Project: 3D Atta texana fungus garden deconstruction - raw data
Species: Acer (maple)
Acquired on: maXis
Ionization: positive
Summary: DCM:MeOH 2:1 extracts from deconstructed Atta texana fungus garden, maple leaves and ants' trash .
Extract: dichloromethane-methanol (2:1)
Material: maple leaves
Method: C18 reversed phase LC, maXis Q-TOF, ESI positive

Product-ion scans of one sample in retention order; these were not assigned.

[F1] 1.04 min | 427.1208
MZ           Abund
=========================
427.1250     100
265.1453     11
165.0631     10
192.0516     9
207.0281     8
292.0652     7
219.0798     7
219.0145     7
137.0687     6
187.1102     6
156.0642     6
203.0535     6
343.1147     6
211.1017     5
122.0386     5
224.9505     5
217.1287     5
301.0380     5

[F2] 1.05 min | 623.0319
MZ           Abund
=========================
540.0060     100
623.0316     90
477.9897     40
558.0175     36
475.9933     25
393.9707     25
455.9887     20
413.9760     17
415.9724     15
541.0081     13
331.9549     13
351.9586     10
289.9433     8
457.9829     7
395.9675     6
478.9908     5
291.9406     5
373.9637     5

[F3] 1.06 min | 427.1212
MZ           Abund
=========================
427.1202     100
153.0178     17
219.0744     13
166.0726     13
265.1459     12
165.0637     12
192.0530     8
216.0876     8
121.0688     7
137.0579     7
257.0583     6
233.0770     6
425.1063     6
163.0406     5
281.0958     5
259.0593     5
226.9911     5
139.0226     5

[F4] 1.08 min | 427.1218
MZ           Abund
=========================
427.1217     100
153.0218     9
425.1794     8
159.0840     6
192.0549     6
173.0956     5
170.0423     4
218.0622     4
249.0666     4
234.9909     4
344.1120     4
262.0950     4
145.0545     4
163.1521     4
265.1440     4
275.0909     4
234.1345     3
398.1219     3

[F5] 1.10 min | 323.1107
MZ           Abund
=========================
153.0186     100
323.1115     36
143.0345     31
154.0217     13
162.0523     12
176.0383     9
259.0229     9
116.0755     9
125.0287     9
123.0067     8
180.9664     7
221.0074     7
228.0879     7
184.0955     7
175.0385     7
127.0399     7
233.0443     7
281.0710     7

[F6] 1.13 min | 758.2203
MZ           Abund
=========================
299.0607     100
359.0290     60
167.0552     55
239.0951     45
225.0423     41
415.0346     28
355.0680     26
300.0662     22
281.0537     20
344.9798     20
360.0286     18
416.0367     14
301.0605     13
285.0027     13
429.0846     13
503.1072     12
149.0461     12
168.0552     9

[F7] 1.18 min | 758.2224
MZ           Abund
=========================
299.0608     100
239.0930     52
359.0274     47
225.0439     42
167.0556     42
415.0362     31
355.0690     31
300.0644     28
360.0299     20
429.0873     17
281.0488     14
301.0618     11
356.0706     10
417.0334     10
240.0948     10
344.9817     9
644.0010     9
241.0955     9

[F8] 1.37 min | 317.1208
MZ           Abund
=========================
153.0174     100
154.0210     13
97.0320      11
216.1217     10
143.0337     8
109.0689     8
115.0434     7
185.0386     7
263.0188     6
125.0240     6
203.0457     6
196.1212     6
176.0890     6
149.0948     6
295.1729     6
149.0579     6
139.0320     5
290.9604     5

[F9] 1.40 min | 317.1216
MZ           Abund
=========================
153.0178     100
317.1198     26
118.0865     9
143.0330     7
155.0676     7
111.1179     7
102.0949     7
185.0390     6
244.9979     6
139.0201     6
121.0956     5
272.0440     5
131.0429     5
225.0398     5
193.0403     5
205.0743     4
259.0127     4
211.0688     4

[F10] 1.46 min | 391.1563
MZ           Abund
=========================
391.1578     100
389.1819     64
147.0428     10
163.0364     8
202.0440     8
209.1168     8
219.0731     8
199.0361     7
145.0247     7
193.0624     7
153.0497     6
123.0665     6
143.0383     6
161.0541     6
213.0547     6
149.0260     6
227.1328     6
281.1151     6

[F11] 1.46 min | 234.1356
MZ           Abund
=========================
136.0620     100
190.1101     18
119.0347     10
107.0869     9
191.1072     8
153.0233     7
219.0284     7
209.0467     7
159.0094     6
132.0514     6
115.0081     5
185.0609     5
131.0372     5
163.0387     5
179.0178     5
191.0096     5

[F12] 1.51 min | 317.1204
MZ           Abund
=========================
153.0165     100
143.0350     15
154.0209     12
216.1213     10
155.0694     10
285.9043     9
163.0373     9
127.0404     8
246.0519     7
159.0633     6
237.0334     6
279.0435     6
301.0021     6
216.1888     6
185.0395     6
132.0392     5
227.9720     5
148.0599     5

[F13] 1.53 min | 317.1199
MZ           Abund
=========================
153.0179     100
317.1216     20
125.0248     14
154.0225     13
163.0368     10
302.1249     9
277.1268     8
233.1460     8
145.0622     7
216.1199     7
166.0456     7
170.9985     7
283.0449     7
208.0672     7
155.0857     7
193.0588     6
227.0369     6
126.0897     6

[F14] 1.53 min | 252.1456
MZ           Abund
=========================
136.0622     100
179.0341     33
207.0280     26
137.0608     13
234.1325     11
235.0197     11
161.0247     11
120.0407     10
119.0508     10
152.0428     9
136.9917     9
181.0120     8
252.1461     8
108.0229     7
151.0442     7
217.0112     6
219.0243     6
153.0055     6

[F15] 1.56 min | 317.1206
MZ           Abund
=========================
153.0194     100
154.0241     18
317.1203     18
107.0880     8
185.0417     7
277.1317     7
216.1264     7
261.1289     6
243.0248     6
185.0204     6
223.0435     5
197.0425     5
247.0918     5
243.0652     5
245.0415     5
315.2839     5
149.0546     5
199.0529     5

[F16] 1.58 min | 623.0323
MZ           Abund
=========================
540.0053     100
623.0314     96
477.9903     42
558.0167     34
475.9922     26
393.9704     23
455.9870     21
413.9766     15
415.9725     14
331.9541     12
541.0081     10
351.9599     8
289.9434     7
457.9830     7
329.9583     6
373.9642     5
353.9553     5
478.9857     5

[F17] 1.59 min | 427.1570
MZ           Abund
=========================
427.1576     100
153.0197     14
203.1100     13
95.0495      9
293.0292     9
189.1292     9
175.0740     9
310.1245     8
145.1025     8
163.0446     8
193.0824     8
425.1701     8
205.2002     8
137.0618     8
269.0484     7
235.1350     7
219.2149     7
264.1433     7

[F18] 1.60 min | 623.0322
MZ           Abund
=========================
540.0057     100
623.0311     95
477.9890     38
558.0168     32
393.9698     25
475.9922     25
455.9857     20
415.9731     16
413.9775     14
541.0098     12
331.9543     12
351.9602     9
289.9435     8
457.9855     6
353.9551     6
395.9673     5
559.0201     5
287.9483     5

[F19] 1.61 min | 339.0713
MZ           Abund
=========================
203.0345     100
231.0286     23
147.0451     21
204.0389     17
189.0576     14
163.0379     14
177.0595     14
205.0471     12
201.0541     11
177.0140     10
219.0272     10
137.0220     10
165.0546     10
229.0504     8
162.9936     8
264.0302     8
265.0344     8
210.9713     8

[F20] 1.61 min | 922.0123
MZ           Abund
=========================
922.0093     100
413.1387     10
519.0738     9
319.0093     8
381.1183     7
257.1208     6
297.0661     6
321.9242     6
276.9759     6
471.0254     6
789.9901     5
447.0968     5
435.0918     5
664.9489     5
445.1278     5

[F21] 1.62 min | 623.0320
MZ           Abund
=========================
540.0063     100
623.0316     93
477.9893     38
558.0167     38
475.9936     24
393.9706     24
455.9878     20
413.9775     16
415.9729     16
331.9540     12
541.0101     11
351.9588     8
289.9436     8
457.9840     6
478.9917     6
373.9638     5
287.9477     5
269.9383     5

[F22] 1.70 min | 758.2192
MZ           Abund
=========================
299.0620     100
359.0305     88
239.0945     83
167.0560     41
300.0642     35
355.0708     34
415.0377     32
225.0411     28
416.0332     24
360.0294     23
301.0631     22
503.1077     22
281.0517     19
429.0888     18
163.0389     18
361.0273     16
430.0875     16
356.0697     15

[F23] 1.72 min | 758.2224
MZ           Abund
=========================
299.0630     100
359.0276     73
239.0950     63
355.0730     56
167.0564     52
429.0872     38
281.0514     36
225.0443     29
300.0578     26
415.0343     25
360.0291     21
149.0468     20
301.0594     17
356.0800     14
285.0130     14
503.1070     14
344.9805     11
431.0897     11

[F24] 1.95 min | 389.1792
MZ           Abund
=========================
389.1779     100
387.1663     12
163.0389     8
153.0190     8
181.0483     4
227.1236     4
252.9810     4
135.1148     4
119.0500     3
201.0379     3
181.0954     3
147.0453     3
217.0063     3
359.2378     3
132.1062     3
233.0457     3
139.0423     3
209.1182     3

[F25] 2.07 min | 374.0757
MZ           Abund
=========================
163.0390     100
195.1339     20
215.0548     17
201.0349     16
164.0433     15
119.0479     11
273.0223     10
372.1747     10
181.0517     10
213.1089     8
153.0165     8
185.0178     8
193.0856     7
107.0530     7
115.0903     7
186.0496     7
249.0317     7
267.0392     7

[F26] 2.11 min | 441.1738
MZ           Abund
=========================
441.1712     100
366.1331     14
153.0186     13
127.0381     13
120.0550     7
237.0225     6
194.0646     6
154.0230     5
164.0674     5
159.0284     5
234.0235     5
325.0893     4
163.1103     4
155.0227     4
163.0364     4
439.3524     4
263.0056     4
285.0010     4

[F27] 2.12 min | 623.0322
MZ           Abund
=========================
623.0312     100
540.0061     97
477.9889     39
558.0157     32
393.9706     23
475.9937     22
455.9862     19
415.9724     15
413.9760     15
541.0085     12
331.9545     11
289.9447     8
351.9601     8
457.9829     7
290.9258     5
395.9659     4
478.9857     4
353.9563     4

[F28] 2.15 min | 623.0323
MZ           Abund
=========================
540.0062     100
623.0321     91
477.9898     40
558.0171     34
475.9941     22
393.9696     21
455.9875     20
413.9760     16
415.9725     14
331.9530     12
351.9610     10
541.0085     10
289.9427     7
457.9820     7
373.9651     5
478.9878     5
290.9269     5
329.9597     5

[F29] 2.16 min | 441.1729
MZ           Abund
=========================
441.1751     100
153.0168     35
127.0395     21
366.1276     19
154.0195     6
219.0319     5
261.0949     5
181.1205     5
171.0661     5
219.0178     5
283.0858     5
204.0740     5
271.0388     4
289.1075     4
128.0432     4
119.0497     4
339.9219     4
359.0468     4

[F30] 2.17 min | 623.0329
MZ           Abund
=========================
540.0062     100
623.0312     92
477.9897     41
558.0157     33
393.9701     23
475.9937     23
455.9879     20
413.9773     15
415.9729     14
331.9548     13
541.0085     11
351.9598     8
457.9853     7
289.9440     6
373.9640     5
353.9554     5
287.9472     5
395.9681     5

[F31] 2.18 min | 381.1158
MZ           Abund
=========================
381.1162     100
227.0523     10
208.0650     8
143.0342     6
255.1749     6
333.0088     6
136.0849     5
283.0671     5
183.0323     5
147.1108     5
269.0738     5
118.9920     5
234.0783     5
243.1176     5
155.1065     4
97.0659      4
157.1226     4
323.1425     4

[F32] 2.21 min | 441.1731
MZ           Abund
=========================
441.1719     100
153.0189     23
127.0387     8
366.1249     8
439.1528     7
226.9859     5
279.1138     4
192.0315     4
119.0855     4
244.0977     4
155.0211     4
123.0471     3
178.0015     3
128.0476     3
180.0806     3
283.1108     3
351.0998     3
138.0628     3

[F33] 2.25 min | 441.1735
MZ           Abund
=========================
441.1713     100
153.0192     19
127.0377     8
366.1253     7
202.0477     4
265.1163     3
321.1310     3
324.0046     3
277.0309     3
143.0561     3
278.1071     3
223.0193     2
258.1601     2
439.1459     2
189.0508     2
289.0486     2
373.0505     2
197.0036     2

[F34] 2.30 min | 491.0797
MZ           Abund
=========================
205.0467     100
153.0188     27
266.0771     20
491.0790     17
217.0773     7
183.0784     7
262.0388     7
194.0588     7
159.9740     7
178.1044     7
149.0585     7
209.0842     6
276.0254     6
295.0805     6
179.0343     6
219.0368     6
181.0827     5
243.0728     5

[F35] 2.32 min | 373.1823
MZ           Abund
=========================
373.1836     100
181.0493     37
163.0366     24
203.0511     19
371.1611     17
147.0410     14
209.0443     13
119.0486     9
211.0934     5
208.0599     5
269.1025     5
285.0078     4
171.0656     4
196.9981     4
149.0268     4
201.0313     4
151.0406     4
263.0176     4

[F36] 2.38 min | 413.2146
MZ           Abund
=========================
413.2130     100
253.0334     47
411.1641     36
203.0524     31
207.0299     22
235.0235     21
179.0312     13
254.0422     11
153.0201     6
191.0328     4
234.0714     4
231.0960     3
204.0534     3
227.0517     3
145.0298     3
177.0578     3
119.0463     3
205.0500     2

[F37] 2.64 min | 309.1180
MZ           Abund
=========================
221.0071     100
217.0140     28
249.0053     17
219.0304     16
179.0340     13
153.0159     9
222.0148     9
275.1378     9
264.0259     8
99.0442      7
121.1051     7
123.0419     7
263.0150     7
207.0304     6
191.0364     6
195.0312     6
189.0176     6
161.0263     6

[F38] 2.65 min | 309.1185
MZ           Abund
=========================
221.0076     100
222.0122     15
163.0394     13
249.0032     13
217.0100     12
193.0115     11
215.1191     9
165.0203     8
111.0409     8
219.0329     7
205.0145     7
153.0148     7
179.0307     6
275.1330     6
129.0554     6
177.0114     5
109.0299     5
137.0317     5

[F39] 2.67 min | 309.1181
MZ           Abund
=========================
221.0082     100
217.0141     20
249.0000     11
219.0301     11
207.0267     10
129.0551     9
222.0129     8
235.0243     6
153.0165     6
193.0096     5
97.0293      5
245.0064     5
189.0558     4
189.0183     3
147.0641     3
165.0217     3
197.0073     3

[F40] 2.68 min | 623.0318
MZ           Abund
=========================
540.0069     100
623.0310     97
477.9894     39
558.0168     36
475.9940     23
393.9710     22
455.9867     20
415.9728     16
413.9756     16
541.0093     11
331.9541     11
351.9601     9
289.9429     6
457.9826     6
478.9901     5
353.9574     4
290.9255     4
333.9498     4

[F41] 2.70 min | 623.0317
MZ           Abund
=========================
623.0318     100
540.0055     96
477.9890     36
558.0161     31
475.9930     21
393.9707     20
455.9874     16
415.9727     14
413.9768     14
331.9533     12
541.0082     12
351.9597     8
457.9814     6
289.9437     6
290.9277     5
373.9668     4
287.9473     4
353.9562     4

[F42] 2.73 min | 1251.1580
MZ           Abund
=========================
783.0672     100
784.0711     38
303.0139     35
277.0346     32
337.0201     19
785.0764     13
463.0509     10
321.0236     6
278.0398     5
429.0489     5
304.0157     4
338.0221     4

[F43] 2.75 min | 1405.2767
MZ           Abund
=========================
469.0973     100
153.0184     33
470.1007     22
299.0759     18
471.1032     4
317.0865     4

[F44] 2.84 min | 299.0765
MZ           Abund
=========================
153.0185     100
154.0213     17
143.0347     14
248.9882     5
125.0240     5
144.0373     5
171.0262     4
241.0913     4
183.0350     4
189.1688     4
263.0275     4
152.0660     4
123.0490     4
128.0693     4
257.1961     3
171.1192     3
256.0426     3
155.0681     3

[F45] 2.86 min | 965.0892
MZ           Abund
=========================
453.0077     100
337.0196     42
485.0361     39
427.0296     29
153.0187     24
303.0129     20
454.0105     19
261.0393     16
965.0914     14
481.0584     11
471.0212     10
277.0340     10
463.0560     9
486.0367     9
302.0052     9
263.0162     8
428.0330     8
338.0235     8

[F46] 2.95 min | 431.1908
MZ           Abund
=========================
129.0544     100
127.0389     29
147.0664     23
303.0125     23
111.0448     15
145.0505     14
97.0295      13
429.2082     13
169.0486     11
105.0689     10
225.0747     8
109.0319     6
237.0737     6
103.0374     5
130.0575     5
249.1494     4
148.0688     4
101.0589     4

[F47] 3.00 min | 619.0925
MZ           Abund
=========================
153.0184     100
540.0051     77
477.9882     32
558.0157     27
303.0497     22
475.9949     18
393.9706     17
455.9886     16
415.9721     11
413.9749     11
331.9539     9
154.0222     8
351.9607     7
541.0137     5
289.9429     5
457.9826     5
353.9563     4
304.0530     3

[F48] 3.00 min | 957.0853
MZ           Abund
=========================
277.0345     100
153.0189     34
337.0190     21
303.0133     21
278.0369     14
477.0288     14
957.0815     13
339.0333     12
221.0097     8
193.0137     7
321.0228     7
955.1036     6
275.0188     5
319.0092     5
259.0240     4
459.0177     4
279.0450     4
449.0316     4

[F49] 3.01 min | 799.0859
MZ           Abund
=========================
277.0342     100
303.0135     72
337.0192     59
235.0236     18
351.0347     17
319.0089     14
275.0182     13
278.0377     13
304.0172     11
338.0236     9
219.0283     7
247.0229     7
335.0391     7
463.0510     6
109.0289     6
276.0259     6
273.0034     6
259.0232     6

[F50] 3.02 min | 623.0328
MZ           Abund
=========================
153.0184     100
623.0317     81
540.0051     78
477.9892     28
558.0158     28
475.9909     18
455.9866     17
393.9698     16
415.9716     11
413.9761     10
331.9541     9
541.0090     9
154.0221     8
351.9595     7
457.9832     6
289.9424     4
353.9553     4
269.9377     3

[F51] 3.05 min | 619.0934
MZ           Abund
=========================
153.0183     100
540.0057     48
477.9893     18
558.0159     15
475.9926     11
393.9712     9
455.9875     9
303.0501     6
154.0219     6
413.9790     6
415.9732     5
331.9551     5
351.9604     4
457.9844     3

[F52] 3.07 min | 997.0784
MZ           Abund
=========================
337.0202     100
997.0809     65
491.0456     61
303.0119     60
438.9924     49
484.9988     35
463.0468     33
302.0055     32
383.0015     31
319.0074     22
517.0246     22
411.0033     20
277.0341     20
466.9893     17
499.0134     16
457.0039     15
276.0276     15
473.0335     14

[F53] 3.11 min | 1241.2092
MZ           Abund
=========================
153.0181     100
305.0292     99
621.1078     27
451.0865     26
306.0329     18
299.0757     16
622.0272     10
622.1124     8
452.0880     8
469.0944     7
603.0974     6
154.0216     5
281.0670     4
300.0792     3

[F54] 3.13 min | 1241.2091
MZ           Abund
=========================
305.0290     100
153.0185     92
621.1083     25
451.0871     22
306.0324     15
299.0768     15
154.0214     9
622.0290     8
469.0975     7
603.0986     7
622.1116     7
452.0889     5
281.0657     4

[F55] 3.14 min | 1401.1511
MZ           Abund
=========================
781.0499     100
782.0533     40
337.0176     22
783.0570     11
319.0081     8
763.0372     7
338.0210     4

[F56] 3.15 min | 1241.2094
MZ           Abund
=========================
305.0290     100
153.0186     88
451.0867     25
621.1070     22
306.0331     15
299.0757     13
469.0976     8
603.0986     7
154.0222     7
622.0300     7
622.1111     6
452.0892     5
315.0725     4

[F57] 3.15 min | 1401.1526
MZ           Abund
=========================
781.0508     100
782.0532     39
337.0201     25
783.0575     13
763.0442     7
319.0073     6
305.0269     5
338.0224     5
153.0187     4
784.0641     3
764.0357     3

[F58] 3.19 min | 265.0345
MZ           Abund
=========================
265.0349     100
191.0323     62
219.0279     31
163.0393     17
173.0248     12
247.0258     11
192.0357     10
175.0385     9
145.0284     8
147.0442     7
201.0226     7
179.0320     7
203.0327     4
164.0480     3
119.0509     3
220.0319     2
229.0118     2
203.1061     2

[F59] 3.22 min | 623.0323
MZ           Abund
=========================
540.0057     100
623.0308     97
477.9889     40
558.0167     34
393.9697     22
475.9925     21
455.9878     21
153.0185     15
413.9751     14
415.9726     13
541.0076     11
331.9549     11
351.9596     9
289.9423     7
457.9829     7
478.9899     5
373.9666     5
333.9479     5

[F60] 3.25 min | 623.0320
MZ           Abund
=========================
623.0323     100
540.0062     100
477.9889     41
558.0159     35
393.9710     20
475.9937     20
455.9876     19
415.9734     14
413.9773     14
331.9535     12
541.0088     11
153.0184     9
351.9594     9
289.9447     6
457.9843     5
478.9887     5
559.0203     4
287.9500     4

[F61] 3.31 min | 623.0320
MZ           Abund
=========================
540.0060     100
623.0315     99
477.9886     42
558.0168     32
475.9931     22
393.9700     21
455.9866     20
415.9717     16
413.9766     14
331.9546     11
541.0076     10
351.9583     9
289.9436     7
457.9839     6
153.0178     6
478.9878     5
290.9271     4
287.9479     4

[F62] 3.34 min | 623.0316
MZ           Abund
=========================
623.0309     100
540.0058     96
477.9894     36
558.0161     31
393.9705     20
475.9939     19
455.9868     19
413.9768     13
415.9725     11
541.0076     11
331.9543     11
351.9602     8
289.9427     7
457.9828     6
478.9882     5
353.9554     4
559.0200     4
329.9582     4

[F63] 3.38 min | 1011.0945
MZ           Abund
=========================
438.9921     100
1011.0923    88
337.0186     80
303.0125     73
499.0143     72
351.0352     72
491.0463     58
302.0051     52
319.0089     42
383.0016     38
505.0633     37
300.9997     37
487.0507     36
410.9993     36
277.0351     35
211.1685     30
463.0503     29
453.0105     29

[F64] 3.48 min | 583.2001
MZ           Abund
=========================
583.1974     100
153.0184     58
313.1268     13
397.1866     12
303.0494     11
398.2220     10
399.1870     9
167.0694     7
195.1372     7
299.0708     7
133.0991     7
398.1902     7
177.0531     6
163.1119     6
207.0652     6
237.0901     5
281.1151     5
273.0694     5

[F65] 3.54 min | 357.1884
MZ           Abund
=========================
357.1871     100
153.0171     19
137.0589     19
325.1642     12
177.0529     12
119.0473     11
283.0964     11
265.0917     10
133.0986     10
163.0419     10
195.0384     9
271.1020     9
258.1704     9
235.1116     8
105.0681     8
329.1455     8
240.0724     7
233.0568     7

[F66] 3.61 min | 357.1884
MZ           Abund
=========================
357.1877     100
325.1615     81
326.1666     15
153.0153     12
177.0580     8
255.1092     6
187.0779     5
200.1069     5
254.0907     5
143.0613     4
152.0797     4
281.1520     4
299.1430     4
175.0775     4
290.0978     4
292.0777     4
282.1599     4
175.1492     4

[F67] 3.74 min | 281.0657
MZ           Abund
=========================
153.0177     100
154.0224     12
251.1267     9
143.0322     9
107.0110     4
116.9867     4
233.1140     3
125.0226     3
223.0208     3

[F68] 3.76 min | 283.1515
MZ           Abund
=========================
251.1263     100
283.1517     100
153.0196     29
233.1160     10
252.1313     10
143.0308     7
163.1204     6
95.0875      5
121.0991     5
154.0211     5
136.0708     3
127.0770     3
177.0067     3
98.9737      3
181.0454     3
108.0904     3
182.1193     3
139.0375     3

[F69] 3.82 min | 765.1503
MZ           Abund
=========================
153.0177     100
315.0493     82
163.0386     45
289.0384     20
299.0732     18
316.0538     18
369.0645     17
303.0511     17
763.1763     17
263.0558     16
273.0406     15
235.0197     15
443.0996     14
287.0571     12
133.0884     12
147.0435     10
289.0703     10
311.1235     9

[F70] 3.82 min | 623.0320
MZ           Abund
=========================
540.0064     100
623.0321     95
477.9892     41
558.0168     30
475.9932     25
393.9699     25
455.9871     22
413.9768     14
331.9547     14
541.0092     13
415.9722     12
351.9596     10
289.9419     8
457.9814     8
287.9483     5
329.9579     5
290.9290     5
373.9629     4

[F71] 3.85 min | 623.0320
MZ           Abund
=========================
623.0316     100
540.0057     93
477.9889     36
558.0167     34
475.9933     21
393.9702     18
455.9870     17
413.9768     13
331.9539     12
541.0084     11
415.9720     11
351.9610     9
289.9435     7
457.9835     6
281.1733     6
478.9868     5
287.9462     5
353.9536     5

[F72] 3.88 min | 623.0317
MZ           Abund
=========================
623.0317     100
540.0050     92
477.9896     36
558.0157     33
475.9926     20
393.9706     20
455.9867     16
415.9716     12
413.9761     12
331.9531     10
541.0094     10
351.9604     8
289.9421     6
478.9891     5
353.9561     5
559.0211     4
395.9660     4
329.9584     4

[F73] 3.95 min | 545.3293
MZ           Abund
=========================
545.3277     100
543.3110     16
193.1219     4
175.1107     4
175.1484     4
133.1011     4
137.0589     3
155.0736     3
251.0656     3
130.0879     3
187.1483     3
237.1633     3
153.0137     3
153.0497     3
275.2071     3
167.0733     3
337.1101     3
459.0821     3

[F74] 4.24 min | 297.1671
MZ           Abund
=========================
297.1658     100
153.0212     15
233.1170     5
295.1476     4
137.0601     4
107.0832     3
199.0049     3
216.9968     3
176.1416     3
123.1156     3
151.0424     3
154.0208     3
149.0226     3
149.0067     3
234.0666     2
238.1207     2
257.1180     2
185.0944     2
